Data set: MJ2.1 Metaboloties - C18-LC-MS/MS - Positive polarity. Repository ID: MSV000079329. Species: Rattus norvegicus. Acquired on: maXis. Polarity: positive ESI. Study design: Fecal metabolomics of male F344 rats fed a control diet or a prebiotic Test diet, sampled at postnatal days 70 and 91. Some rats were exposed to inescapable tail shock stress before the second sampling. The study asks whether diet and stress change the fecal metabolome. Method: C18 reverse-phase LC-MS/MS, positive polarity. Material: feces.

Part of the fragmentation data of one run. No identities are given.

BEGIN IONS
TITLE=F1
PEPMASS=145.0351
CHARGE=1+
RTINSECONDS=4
84.9598 100
122.0192 69
102.9702 24
120.9808 11
121.9661 7
97.0076 6
END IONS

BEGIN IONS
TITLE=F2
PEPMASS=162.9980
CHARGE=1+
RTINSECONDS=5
139.9821 100
84.9598 54
116.9661 42
140.0298 19
80.9452 16
102.9701 12
120.9811 7
140.9827 5
98.9555 4
134.0124 3
105.0335 3
END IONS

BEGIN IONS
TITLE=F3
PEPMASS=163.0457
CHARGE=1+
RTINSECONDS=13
139.9822 100
84.9598 71
116.9661 47
80.9452 21
140.0299 21
102.9704 16
100.0243 9
163.0462 8
120.9811 7
118.0346 7
140.9818 6
134.0126 5
98.9556 5
105.0334 4
143.9969 4
138.9860 4
116.0022 3
END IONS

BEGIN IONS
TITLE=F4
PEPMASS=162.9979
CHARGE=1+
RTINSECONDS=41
139.9821 100
84.9597 54
116.9660 46
140.0296 25
80.9452 18
102.9703 11
120.9807 6
140.9824 6
56.9653 5
98.9558 4
105.0333 4
134.0120 4
143.9966 4
115.9699 4
END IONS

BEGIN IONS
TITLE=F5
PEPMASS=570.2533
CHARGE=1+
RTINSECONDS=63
227.1026 100
138.0547 27
168.0652 13
126.0543 9
340.1874 8
562.9264 8
150.0552 7
END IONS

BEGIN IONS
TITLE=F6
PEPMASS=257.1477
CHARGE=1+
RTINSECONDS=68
140.0683 100
257.1483 15
86.0964 12
240.1234 11
240.0177 8
END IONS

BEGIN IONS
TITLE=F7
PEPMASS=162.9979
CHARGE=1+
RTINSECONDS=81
139.9821 100
84.9597 52
116.9660 47
140.0298 21
80.9451 18
102.9701 12
98.9557 5
120.9807 5
105.0335 5
138.9861 4
140.9821 4
143.9970 4
134.0119 3
END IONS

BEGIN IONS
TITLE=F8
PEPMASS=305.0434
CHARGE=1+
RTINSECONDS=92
282.0277 100
264.0173 89
238.0395 11
283.0311 7
72.8779 6
86.0964 6
END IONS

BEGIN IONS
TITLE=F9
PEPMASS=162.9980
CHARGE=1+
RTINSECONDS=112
139.9822 100
84.9598 47
116.9661 44
140.0298 23
80.9452 19
102.9701 10
105.0334 4
120.9809 4
140.9825 4
134.0123 4
98.9557 4
138.9858 4
END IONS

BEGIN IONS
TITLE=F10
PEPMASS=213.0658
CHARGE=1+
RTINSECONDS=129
213.0659 100
152.0707 13
88.0756 11
194.0822 4
208.8283 2
END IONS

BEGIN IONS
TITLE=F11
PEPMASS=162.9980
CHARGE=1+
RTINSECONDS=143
139.9821 100
84.9598 47
140.0298 43
116.9661 39
80.9452 18
102.9702 11
120.9809 6
138.9857 6
98.9559 5
140.9823 5
56.9653 4
136.0756 4
END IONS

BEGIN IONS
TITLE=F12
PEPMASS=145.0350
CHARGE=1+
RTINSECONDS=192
122.0191 100
84.9597 64
102.9701 15
121.9661 13
120.9806 7
97.0075 7
56.9651 4
81.0144 4
END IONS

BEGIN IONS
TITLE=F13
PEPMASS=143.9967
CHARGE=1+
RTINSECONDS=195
84.9597 100
79.0179 66
122.0191 42
88.0231 41
102.9701 23
120.9806 11
120.0235 10
56.9652 10
70.0127 8
121.9661 8
97.0075 6
END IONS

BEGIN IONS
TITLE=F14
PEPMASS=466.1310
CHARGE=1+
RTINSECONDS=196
361.1433 100
254.0696 49
379.1537 38
343.1325 36
236.0591 20
362.1476 8
272.0798 5
200.0586 4
380.1590 4
81.0701 4
384.1589 4
255.0725 4
109.1008 4
END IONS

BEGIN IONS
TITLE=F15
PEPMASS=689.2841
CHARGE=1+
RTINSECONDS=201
344.1733 100
343.1659 55
591.3171 49
466.2335 32
180.1017 21
299.1384 15
83.0854 8
329.1503 7
285.1580 7
345.1771 6
592.3210 5
271.1444 5
287.1357 4
70.0655 4
464.2167 4
186.0757 4
126.0917 4
605.1960 3
END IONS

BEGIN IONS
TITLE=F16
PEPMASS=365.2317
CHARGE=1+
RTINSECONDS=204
121.1011 100
365.2363 71
95.0855 56
107.0856 44
93.0698 37
135.1167 35
147.1171 35
109.1009 34
133.1016 32
299.2000 31
119.0856 30
145.1011 29
149.1328 27
157.1011 26
229.1948 25
329.2108 25
311.2000 25
81.0699 23
END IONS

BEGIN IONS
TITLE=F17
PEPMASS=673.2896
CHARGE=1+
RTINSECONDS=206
344.1728 100
343.1653 33
673.2892 11
345.1768 7
285.1588 5
469.2577 4
180.1018 3
END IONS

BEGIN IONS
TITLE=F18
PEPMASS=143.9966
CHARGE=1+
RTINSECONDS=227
84.9597 100
79.0180 82
88.0231 51
122.0191 42
102.9702 22
56.9652 14
70.0128 11
121.9662 10
120.9807 10
120.0235 8
97.0075 5
134.0123 3
END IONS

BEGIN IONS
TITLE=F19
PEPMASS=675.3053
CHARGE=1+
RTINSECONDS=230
343.1650 100
359.1599 18
468.2477 18
344.1711 15
180.1014 6
469.2520 6
303.1681 5
593.3393 4
511.9020 4
126.0916 4
516.2190 3
484.2438 3
137.0594 3
539.7822 3
550.2194 3
END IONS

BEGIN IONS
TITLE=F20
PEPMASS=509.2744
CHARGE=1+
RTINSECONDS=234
180.1017 100
144.0807 28
168.1018 14
217.0973 10
293.1853 5
181.1054 5
305.1856 4
END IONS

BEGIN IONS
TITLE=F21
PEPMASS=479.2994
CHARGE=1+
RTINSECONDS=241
109.1010 100
107.0854 76
81.0700 75
95.0856 74
479.2964 58
147.1171 57
133.1010 47
121.1010 45
145.1013 44
93.0698 43
443.2744 42
461.2866 42
443.3195 39
69.0702 39
135.1168 37
159.1167 36
119.0855 35
123.1168 33
END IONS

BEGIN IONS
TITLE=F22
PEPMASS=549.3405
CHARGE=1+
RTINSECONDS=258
300.1821 100
299.1745 41
549.3412 29
425.2664 11
301.1856 9
424.2583 7
END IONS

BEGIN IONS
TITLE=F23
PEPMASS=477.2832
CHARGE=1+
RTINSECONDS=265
477.2809 100
95.0854 56
81.0699 54
107.0855 50
109.1015 49
159.1168 39
459.2708 37
157.1012 35
133.1011 35
145.1011 34
121.1011 33
131.0857 30
135.1166 30
93.0699 29
119.0852 29
147.1168 29
105.0697 25
161.1324 25
END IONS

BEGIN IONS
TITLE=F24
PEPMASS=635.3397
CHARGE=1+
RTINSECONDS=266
331.1622 100
202.0836 31
140.0681 21
206.0789 16
327.1668 15
148.0739 12
204.0630 7
332.1620 7
89.0594 6
133.0864 4
388.4022 4
187.8372 3
77.9375 3
91.0651 3
END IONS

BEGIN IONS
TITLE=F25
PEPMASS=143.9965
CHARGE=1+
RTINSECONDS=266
79.0180 100
88.0231 62
84.9597 55
122.0191 28
121.9660 26
70.0128 16
56.9652 14
102.9702 12
120.0233 5
120.9807 5
62.9293 4
END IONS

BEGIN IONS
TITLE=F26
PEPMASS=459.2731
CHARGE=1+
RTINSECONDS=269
441.2622 100
81.0700 84
109.1012 83
107.0856 75
95.0854 66
131.0853 46
423.2517 44
399.2532 42
173.0959 42
105.0698 41
119.0853 41
171.1165 40
197.1325 40
147.1171 40
159.1166 40
157.1015 40
145.1010 39
69.0701 38
END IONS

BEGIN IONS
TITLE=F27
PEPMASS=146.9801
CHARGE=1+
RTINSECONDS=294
123.9642 100
124.0148 29
64.9275 18
105.9538 8
146.9803 4
122.9693 4
122.0190 4
84.9597 4
142.0254 3
121.9657 3
END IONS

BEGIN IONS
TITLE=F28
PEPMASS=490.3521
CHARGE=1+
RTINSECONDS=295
490.3554 100
109.1010 33
81.0700 23
107.0854 23
69.0702 20
147.1178 16
121.1013 12
145.1009 12
133.1013 11
135.1168 11
306.2049 11
123.1166 11
137.0961 10
95.0855 9
161.1326 9
105.0700 8
135.0804 8
149.1318 7
END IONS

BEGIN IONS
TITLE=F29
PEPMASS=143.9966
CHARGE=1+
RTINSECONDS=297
79.0180 100
88.0232 59
84.9597 49
121.9661 46
122.0191 22
70.0128 13
102.9702 12
56.9653 12
62.9294 7
120.9807 5
103.9555 4
97.0284 4
END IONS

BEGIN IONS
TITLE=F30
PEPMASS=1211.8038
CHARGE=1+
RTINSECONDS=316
447.2417 100
429.2291 16
448.2466 13
821.5106 5
846.5436 4
612.2360 3
1200.4689 3
END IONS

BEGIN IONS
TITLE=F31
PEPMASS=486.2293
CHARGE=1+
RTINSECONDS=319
445.2032 100
463.2146 32
427.1954 12
446.2075 11
387.1648 4
409.1830 4
END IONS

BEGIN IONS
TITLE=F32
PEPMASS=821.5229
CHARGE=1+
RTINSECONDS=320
447.2417 100
429.2318 29
431.2455 12
491.8914 9
448.2465 7
240.7509 6
262.1959 5
END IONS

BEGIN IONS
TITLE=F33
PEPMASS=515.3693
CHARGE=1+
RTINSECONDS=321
447.2436 100
347.2568 39
450.2645 36
298.2590 30
497.3303 29
133.1704 29
109.1013 29
465.2489 28
118.9786 26
141.0900 25
END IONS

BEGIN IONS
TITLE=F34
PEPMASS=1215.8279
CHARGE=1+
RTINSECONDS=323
435.2493 100
447.2416 47
413.2343 45
431.2472 42
449.2571 36
448.2454 29
465.2521 26
466.2559 17
429.2318 11
430.2367 6
1188.5126 6
150.9670 6
1049.4030 6
73.8968 4
END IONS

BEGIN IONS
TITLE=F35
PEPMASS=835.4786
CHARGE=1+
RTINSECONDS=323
445.2043 100
285.1839 29
463.2159 27
355.1711 21
835.4771 10
385.1452 9
427.1942 9
86.0968 8
371.1682 8
409.1844 8
355.2645 6
286.1880 6
326.0055 5
72.0821 4
55.9676 4
END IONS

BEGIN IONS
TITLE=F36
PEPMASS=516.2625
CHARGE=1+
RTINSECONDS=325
465.2519 100
447.2413 84
429.2300 19
466.2548 8
448.2426 8
347.2558 5
381.1627 4
361.0675 4
109.1009 4
END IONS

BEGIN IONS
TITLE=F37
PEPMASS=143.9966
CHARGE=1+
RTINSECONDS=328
79.0180 100
88.0232 60
121.9661 34
84.9598 22
70.0128 14
56.9652 14
122.0191 11
102.9702 6
62.9294 5
103.9557 3
97.0282 3
END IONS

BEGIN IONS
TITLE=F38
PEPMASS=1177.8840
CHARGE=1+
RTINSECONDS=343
357.2790 100
339.2683 12
358.2821 11
215.1796 6
375.2891 5
195.1379 4
321.2573 4
135.1168 4
175.1481 3
243.2104 3
221.1536 3
161.1325 3
END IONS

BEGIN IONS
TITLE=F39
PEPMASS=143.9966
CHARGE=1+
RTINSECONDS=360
79.0180 100
88.0231 58
121.9660 21
84.9597 16
70.0128 15
56.9652 12
122.0191 6
102.9701 4
97.0283 3
END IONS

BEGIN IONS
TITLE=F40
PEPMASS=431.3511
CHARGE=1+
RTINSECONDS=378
197.1899 100
431.3548 79
97.1011 69
69.0702 57
201.1639 47
83.0854 45
233.1535 43
71.0857 41
81.0700 35
95.0855 34
413.3419 33
385.3117 29
159.1167 28
57.0703 25
215.1436 23
105.0698 22
145.1017 21
107.0856 21
END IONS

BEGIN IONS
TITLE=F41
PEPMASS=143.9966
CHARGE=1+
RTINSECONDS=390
79.0180 100
88.0231 60
121.9660 24
70.0128 15
84.9597 12
56.9652 12
62.9294 4
122.0191 4
102.9702 3
END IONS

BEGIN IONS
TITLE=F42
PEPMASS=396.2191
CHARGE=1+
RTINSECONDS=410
337.1821 100
355.1932 61
335.1658 34
338.1851 7
333.1507 6
356.1981 6
378.2092 6
353.1767 6
END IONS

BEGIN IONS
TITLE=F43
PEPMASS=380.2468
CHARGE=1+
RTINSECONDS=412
339.2206 100
357.2310 55
321.2093 34
340.2244 11
375.2433 4
358.2338 4
END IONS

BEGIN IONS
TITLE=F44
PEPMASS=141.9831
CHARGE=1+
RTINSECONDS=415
79.0180 100
88.0231 61
70.0128 14
56.9652 9
113.9636 8
118.9672 5
131.9742 4
97.0284 3
END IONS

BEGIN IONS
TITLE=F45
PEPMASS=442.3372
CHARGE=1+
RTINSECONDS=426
442.3350 100
95.0854 21
165.0908 13
299.1913 12
121.1007 12
149.0954 12
254.0299 11
81.0697 10
187.1119 10
107.0850 10
109.1010 9
194.9773 9
81.0154 8
55.0841 8
60.0340 7
53.0674 7
END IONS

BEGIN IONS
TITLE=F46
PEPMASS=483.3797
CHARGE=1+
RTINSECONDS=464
483.3859 100
331.2606 19
383.2901 9
403.9809 2
181.9332 1
181.0620 1
235.0911 1
212.2307 1
151.1479 1
78.9400 1
94.0331 1
END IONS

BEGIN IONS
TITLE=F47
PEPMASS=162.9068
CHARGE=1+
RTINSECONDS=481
105.0335 100
113.9636 74
122.0717 29
130.9216 22
END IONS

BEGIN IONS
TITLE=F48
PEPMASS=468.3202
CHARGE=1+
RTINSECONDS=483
468.3208 100
319.2612 17
172.0494 11
187.0364 6
173.0568 2
179.9016 1
56.9310 1
END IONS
